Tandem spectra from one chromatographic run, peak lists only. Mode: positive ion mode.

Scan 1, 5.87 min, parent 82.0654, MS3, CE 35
52.229 533
55.054 999
63.492 547
82.065 630

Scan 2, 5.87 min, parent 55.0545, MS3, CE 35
50.246 777
51.061 999

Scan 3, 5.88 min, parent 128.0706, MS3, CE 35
52.342 785
53.118 948
54.738 837
86.758 999

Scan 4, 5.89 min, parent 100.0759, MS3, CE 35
56.050 502
62.410 59
82.066 114
92.407 60
100.076 999

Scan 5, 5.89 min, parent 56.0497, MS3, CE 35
50.644 173
50.651 171
52.122 178
53.983 162
54.368 141
56.050 999

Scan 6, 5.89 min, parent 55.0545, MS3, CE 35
50.930 999

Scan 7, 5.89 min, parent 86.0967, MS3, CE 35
51.493 655
54.275 627
56.867 712
61.069 701
61.922 669
62.535 711
63.141 740
64.324 681
65.748 643
77.416 935
79.968 999
80.925 637
81.793 639
86.096 909

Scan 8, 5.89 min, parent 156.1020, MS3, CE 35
57.106 673
58.468 540
66.823 553
124.389 549
148.174 999

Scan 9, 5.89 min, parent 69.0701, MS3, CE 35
51.045 902
55.896 878
58.749 846
58.812 810
61.930 918
63.605 804
65.933 999

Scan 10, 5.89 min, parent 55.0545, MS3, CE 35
51.029 873
51.258 948
51.807 999
51.931 919
52.834 852
53.493 936

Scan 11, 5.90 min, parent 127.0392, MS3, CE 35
53.039 108
55.018 52
109.029 97
120.461 37
127.039 999

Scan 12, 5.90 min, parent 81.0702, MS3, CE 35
52.453 231
53.039 999
79.055 695
81.070 626

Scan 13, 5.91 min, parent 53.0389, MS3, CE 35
50.687 484
50.694 428
51.023 999

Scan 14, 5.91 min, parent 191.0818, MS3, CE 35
50.574 322
118.066 558
132.161 325
145.078 449
148.175 680
173.072 973
178.268 452
178.296 426
191.082 999

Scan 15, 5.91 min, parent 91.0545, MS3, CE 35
53.522 120
65.039 730
91.054 999

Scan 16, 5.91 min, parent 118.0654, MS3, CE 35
54.314 81
56.165 70
56.745 70
65.039 145
89.039 105
91.055 999
116.050 297
118.066 87

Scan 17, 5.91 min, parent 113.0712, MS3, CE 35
53.327 100
62.019 117
65.922 102
70.029 999
84.537 122

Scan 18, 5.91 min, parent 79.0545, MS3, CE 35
52.836 647
72.098 631
77.039 999

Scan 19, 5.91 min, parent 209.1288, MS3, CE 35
79.773 999
98.383 891

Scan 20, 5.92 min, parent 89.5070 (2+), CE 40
55.935 158
72.045 96
72.081 75
72.937 999
77.999 183
87.004 212
99.948 143
108.959 45
113.964 882
131.974 43
153.139 43
178.273 93

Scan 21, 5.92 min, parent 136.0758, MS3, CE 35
57.585 101
77.039 999
77.048 144
91.055 752
91.065 129
93.058 164
93.070 121
95.049 412
108.080 128
136.076 563

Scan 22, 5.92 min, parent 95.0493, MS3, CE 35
73.783 195
77.039 999
95.049 709

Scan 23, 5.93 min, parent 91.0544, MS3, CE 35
58.641 87
65.039 506
66.450 81
91.054 999

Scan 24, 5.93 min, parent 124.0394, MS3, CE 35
53.039 66
75.873 40
78.034 295
80.049 545
96.044 141
124.039 999

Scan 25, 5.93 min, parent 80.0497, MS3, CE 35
53.039 173
80.050 999

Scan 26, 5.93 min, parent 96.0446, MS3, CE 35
51.723 43
52.753 41
60.522 45
68.049 86
78.034 234
96.045 999

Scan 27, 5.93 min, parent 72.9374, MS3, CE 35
55.935 512
72.937 999

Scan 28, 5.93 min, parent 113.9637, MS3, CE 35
72.937 999
91.726 96

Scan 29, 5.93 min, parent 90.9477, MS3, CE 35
51.935 305
58.241 258
67.896 263
72.937 999

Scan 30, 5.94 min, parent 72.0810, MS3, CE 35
55.055 169
56.050 148
57.057 212
58.962 48
61.538 41
69.679 49
70.065 166
72.081 999

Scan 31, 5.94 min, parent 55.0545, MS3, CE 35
52.404 934
55.054 999

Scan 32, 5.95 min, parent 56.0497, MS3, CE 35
50.527 352
50.661 301
50.996 248
56.050 999

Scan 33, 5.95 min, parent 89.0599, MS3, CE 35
76.976 537
78.369 516
87.004 532
89.060 999

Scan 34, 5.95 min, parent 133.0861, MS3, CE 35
77.961 229
79.686 230
87.120 226
89.060 999

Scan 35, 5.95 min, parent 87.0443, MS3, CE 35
56.421 727
58.628 773
87.044 999

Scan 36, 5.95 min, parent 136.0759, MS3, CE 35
77.039 999
80.608 191
91.055 954
93.057 272
93.070 448
95.050 461
111.260 205
116.576 187
127.536 171
136.076 700

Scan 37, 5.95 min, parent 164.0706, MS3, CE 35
54.406 809
54.984 919
60.838 819
60.932 907
62.532 799
74.682 770
79.031 931
91.035 793
109.862 829
114.889 870
127.727 981
133.089 811
139.260 880
148.187 999

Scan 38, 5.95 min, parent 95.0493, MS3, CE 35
50.215 999
56.027 828

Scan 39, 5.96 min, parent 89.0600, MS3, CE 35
61.155 793
66.649 878
66.658 750
67.837 588
72.807 664
73.287 707
74.700 999
75.889 704
82.911 661
83.495 616
83.950 627
84.275 619
86.916 679
87.551 649

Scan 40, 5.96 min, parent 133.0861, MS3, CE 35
56.934 929
107.095 999
125.022 829

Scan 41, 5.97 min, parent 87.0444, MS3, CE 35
54.095 803
56.537 802
57.243 721
69.526 709
70.191 898
77.005 876
77.402 766
79.489 833
81.660 718
82.406 952
85.018 999

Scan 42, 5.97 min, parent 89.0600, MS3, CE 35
57.896 999
61.809 902
66.121 690
68.882 713
70.957 694
71.087 817
76.106 731
78.499 788
78.632 766
87.295 690

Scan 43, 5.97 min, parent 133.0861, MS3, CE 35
66.426 984
68.018 805
75.458 894
81.639 809
88.764 833
92.412 826
92.458 895
92.475 999
93.652 842
95.362 827
97.049 840
101.546 859
108.558 852
116.499 905

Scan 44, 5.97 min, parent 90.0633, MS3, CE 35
60.280 776
60.848 916
61.915 723
65.473 755
68.126 932
68.152 726
68.807 816
71.596 750
77.307 787
79.449 703
79.565 936
79.700 726
81.114 999
88.240 767

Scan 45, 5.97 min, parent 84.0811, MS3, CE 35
55.055 68
56.050 394
67.054 24
82.066 79
84.081 999

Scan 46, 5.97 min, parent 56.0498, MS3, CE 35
50.563 999
51.377 813
53.959 751

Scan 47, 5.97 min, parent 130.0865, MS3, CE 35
63.709 999
70.134 990

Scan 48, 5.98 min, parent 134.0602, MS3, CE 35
79.054 160
105.034 196
106.065 515
116.050 104
134.060 999

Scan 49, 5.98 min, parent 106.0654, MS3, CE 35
51.023 94
77.039 934
79.054 585
95.050 249
106.065 999

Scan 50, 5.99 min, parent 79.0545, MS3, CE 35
51.023 208
77.039 999
79.054 353

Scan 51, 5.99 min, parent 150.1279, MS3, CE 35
93.057 637
103.741 46
113.211 60
130.994 48
150.128 999

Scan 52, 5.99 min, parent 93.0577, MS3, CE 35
55.150 198
66.047 251
83.610 217
93.057 999

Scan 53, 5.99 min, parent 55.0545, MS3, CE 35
50.177 958
52.584 999
53.233 856

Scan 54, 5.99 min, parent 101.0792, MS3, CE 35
81.703 999
95.548 930

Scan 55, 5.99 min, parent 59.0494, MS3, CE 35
53.369 999

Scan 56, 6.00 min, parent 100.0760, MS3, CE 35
55.055 156
56.050 464
64.174 79
82.065 80
100.076 999

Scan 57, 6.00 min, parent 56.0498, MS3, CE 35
56.050 999

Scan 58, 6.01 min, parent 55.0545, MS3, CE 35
54.580 980
54.790 999

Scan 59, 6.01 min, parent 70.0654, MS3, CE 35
53.081 46
55.968 55
56.321 54
58.816 50
59.141 45
59.918 51
60.238 46
60.736 62
63.766 53
64.398 66
64.734 54
66.311 52
66.767 48
70.065 999

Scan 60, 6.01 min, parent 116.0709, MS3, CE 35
59.458 734
85.947 906
94.532 999

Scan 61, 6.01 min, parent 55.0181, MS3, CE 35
51.498 999

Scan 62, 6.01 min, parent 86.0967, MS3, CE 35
52.213 952
52.234 847
55.411 880
56.407 962
56.955 872
58.428 867
59.401 929
61.841 864
66.414 999
76.326 864
78.255 894
79.491 989
80.596 844
81.019 903

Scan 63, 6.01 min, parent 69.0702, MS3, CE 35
56.528 821
56.633 844
57.916 776
57.987 781
62.243 898
64.506 819
66.349 999

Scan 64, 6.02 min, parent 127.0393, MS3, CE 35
53.039 135
55.019 60
75.122 33
75.577 29
109.029 52
117.744 36
127.039 999

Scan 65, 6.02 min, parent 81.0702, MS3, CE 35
53.039 810
79.055 999
81.070 558

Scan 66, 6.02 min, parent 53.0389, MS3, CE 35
51.023 999
53.039 517

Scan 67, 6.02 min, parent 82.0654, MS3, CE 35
52.301 367
53.980 409
54.105 320
54.395 327
55.055 999
58.459 328
63.235 364
64.412 300
68.302 321
69.188 380
73.973 363
75.245 327
75.289 379
79.054 342

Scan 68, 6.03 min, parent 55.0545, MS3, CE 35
50.117 824
51.023 999

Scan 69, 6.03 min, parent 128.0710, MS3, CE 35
80.489 999
107.326 836

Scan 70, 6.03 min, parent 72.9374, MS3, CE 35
52.120 218
72.938 999

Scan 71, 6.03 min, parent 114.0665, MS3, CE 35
52.130 764
52.150 889
56.441 766
57.565 888
58.913 743
59.420 804
60.167 807
60.696 999
64.858 771
69.447 916
74.574 800
88.410 801
90.498 791
100.282 882

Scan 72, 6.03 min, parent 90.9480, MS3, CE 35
52.682 781
53.311 899
53.490 792
55.856 792
60.660 875
61.266 724
63.074 807
67.824 906
68.516 726
70.431 838
70.792 793
70.983 817
71.473 999
73.420 792

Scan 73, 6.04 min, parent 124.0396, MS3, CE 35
71.355 45
75.899 51
78.034 326
80.050 512
96.045 141
124.039 999

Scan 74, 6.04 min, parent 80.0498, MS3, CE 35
53.039 156
80.050 999

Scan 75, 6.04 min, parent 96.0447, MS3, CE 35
56.882 44
68.050 78
75.022 40
75.704 38
78.034 185
78.151 39
96.045 999

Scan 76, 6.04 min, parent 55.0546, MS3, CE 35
51.391 952
52.196 841
52.705 839
53.523 999

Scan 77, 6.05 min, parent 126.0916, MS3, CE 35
55.054 999

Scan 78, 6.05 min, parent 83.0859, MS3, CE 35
53.039 59
55.054 999
60.024 47

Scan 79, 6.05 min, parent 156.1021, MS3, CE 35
51.334 888
52.048 942
104.083 946
110.862 999
148.184 909

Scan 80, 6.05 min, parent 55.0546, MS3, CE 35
50.951 999
53.038 817
53.447 853

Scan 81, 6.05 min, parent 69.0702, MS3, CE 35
50.182 999
50.298 956
52.618 695
54.907 849
58.557 902
61.119 847
66.178 730
67.262 891

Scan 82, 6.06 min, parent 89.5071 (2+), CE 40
55.935 166
72.044 85
72.081 87
72.937 999
77.999 146
87.004 148
99.948 97
108.958 46
113.964 852
178.287 86

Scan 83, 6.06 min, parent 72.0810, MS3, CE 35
55.055 130
56.050 98
57.057 207
70.066 182
72.081 999

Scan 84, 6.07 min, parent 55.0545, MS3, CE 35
50.443 855
52.342 999
52.378 758

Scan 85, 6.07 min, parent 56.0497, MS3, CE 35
53.423 298
56.050 999

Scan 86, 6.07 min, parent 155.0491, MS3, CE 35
50.592 33
76.758 36
77.039 84
95.049 78
100.422 38
118.608 35
126.047 80
127.054 300
145.065 149
155.049 999

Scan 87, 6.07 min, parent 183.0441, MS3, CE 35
127.056 63
148.170 47
155.049 999
178.274 125
183.044 183

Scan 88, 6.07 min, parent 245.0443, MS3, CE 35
50.727 538
148.167 680
148.189 791
178.261 955
178.297 999
188.221 553

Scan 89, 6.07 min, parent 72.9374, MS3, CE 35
55.935 327
71.373 178
72.937 999

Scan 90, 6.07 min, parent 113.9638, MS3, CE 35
50.390 98
51.119 103
60.151 97
60.486 113
67.607 98
72.937 999
80.649 96
92.577 100
94.184 99
97.079 97
99.641 103
99.981 115
105.959 107
106.782 111

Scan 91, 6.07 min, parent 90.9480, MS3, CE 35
51.415 313
72.937 999

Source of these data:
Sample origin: Homo sapiens
Mass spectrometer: Thermo Fusion Tribrid Orbitrap
Sample: material: feces; extract: 80% methanol with 0.1% formic acid; chromatography: Reversed phase; BEH C18 column (2.1 × 100 mm, 1.7 µm particle size; ); treatment: defined diet
Project: Global profiling for human feces
